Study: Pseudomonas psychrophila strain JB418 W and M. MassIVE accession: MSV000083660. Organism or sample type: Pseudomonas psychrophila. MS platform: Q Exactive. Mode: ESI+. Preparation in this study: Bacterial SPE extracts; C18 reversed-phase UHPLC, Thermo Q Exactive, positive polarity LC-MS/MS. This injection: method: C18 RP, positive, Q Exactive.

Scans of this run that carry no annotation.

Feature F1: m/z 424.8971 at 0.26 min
67.928  4; 69.003  4; 90.977  100; 220.935  44; 288.923  24

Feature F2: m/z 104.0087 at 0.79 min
56.965  4; 58.066  4; 60.987  15; 62.929  2; 78.997  26; 84.960  10; 97.008  100; 99.003  9; 104.009  1

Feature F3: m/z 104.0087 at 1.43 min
56.965  3; 58.066  5; 60.987  13; 62.930  1; 78.997  21; 80.993  1; 84.960  13; 97.008  100; 99.003  10

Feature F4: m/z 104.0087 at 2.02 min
56.965  3; 58.066  4; 60.987  10; 62.930  1; 78.997  21; 84.960  7; 91.868  1; 97.008  100; 99.003  9

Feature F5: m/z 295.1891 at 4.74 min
127.037  8; 164.895  5; 169.213  6; 182.064  6; 207.135  12; 295.189  100

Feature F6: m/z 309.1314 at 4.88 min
184.153  4; 205.054  4; 309.131  100

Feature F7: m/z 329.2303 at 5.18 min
91.864  9; 91.869  18; 93.008  7; 107.087  7; 161.807  8; 329.230  100

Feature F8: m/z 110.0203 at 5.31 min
67.055  6; 67.935  1; 72.938  3; 77.999  15; 79.054  2; 81.070  4; 86.007  3; 87.004  100; 88.004  2; 90.948  3; 96.010  10; 97.010  1; 105.004  1

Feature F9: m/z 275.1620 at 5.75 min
65.993  4; 95.059  4; 194.793  5; 250.041  5; 275.164  100

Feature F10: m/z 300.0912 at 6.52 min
56.966  8; 91.868  8; 133.910  7; 143.155  7; 155.125  7; 223.066  8; 242.114  7; 277.075  66; 295.085  100; 296.090  16

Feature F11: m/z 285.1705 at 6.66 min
91.866  4; 153.003  21; 155.019  18; 171.014  100; 172.016  5; 219.089  5; 221.103  5; 237.098  29

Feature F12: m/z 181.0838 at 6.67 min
51.073  3; 55.055  3; 56.965  39; 57.935  9; 93.071  4; 97.991  11; 98.961  6; 116.002  6; 116.972  100; 123.042  26; 123.080  9; 139.988  33; 140.069  10; 157.018  6; 175.029  4; 181.084  12

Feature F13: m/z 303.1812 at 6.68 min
77.901  6; 153.004  20; 155.020  20; 171.014  100; 172.015  6; 221.103  9; 237.097  55; 288.072  6; 303.180  44

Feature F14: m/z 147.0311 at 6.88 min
64.928  2; 78.997  2; 97.008  3; 105.954  1; 106.004  2; 122.019  6; 123.965  11; 124.015  100; 125.019  1; 130.029  1; 142.026  10; 147.031  4

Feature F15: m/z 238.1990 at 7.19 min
59.032  9; 61.011  5; 71.086  5; 73.047  28; 75.026  9; 77.042  15; 78.928  5; 81.066  4; 83.086  5; 91.058  66; 93.037  9; 105.073  6; 115.094  25; 133.105  100; 141.082  4; 161.057  5; 181.084  5; 193.897  5; 215.183  16

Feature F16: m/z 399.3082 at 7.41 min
60.023  5; 64.978  14; 123.042  7; 168.140  6; 194.936  15; 262.922  10; 399.308  100

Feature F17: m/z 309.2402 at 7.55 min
151.195  3; 285.173  16; 286.176  6; 296.065  3; 303.185  11; 304.187  3; 309.240  100

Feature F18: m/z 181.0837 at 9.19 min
116.972  100; 123.042  14; 123.080  10; 139.988  27; 163.121  5; 181.085  7

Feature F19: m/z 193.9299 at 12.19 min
51.940  3; 58.066  28; 69.918  2; 70.942  3; 82.933  2; 84.960  64; 91.866  4; 102.971  10; 107.049  4; 107.959  2; 111.969  18; 129.979  5; 130.967  2; 135.044  100; 141.971  6; 142.978  3; 170.915  12; 170.973  9; 172.821  2; 172.852  2; 188.924  17; 193.930  14
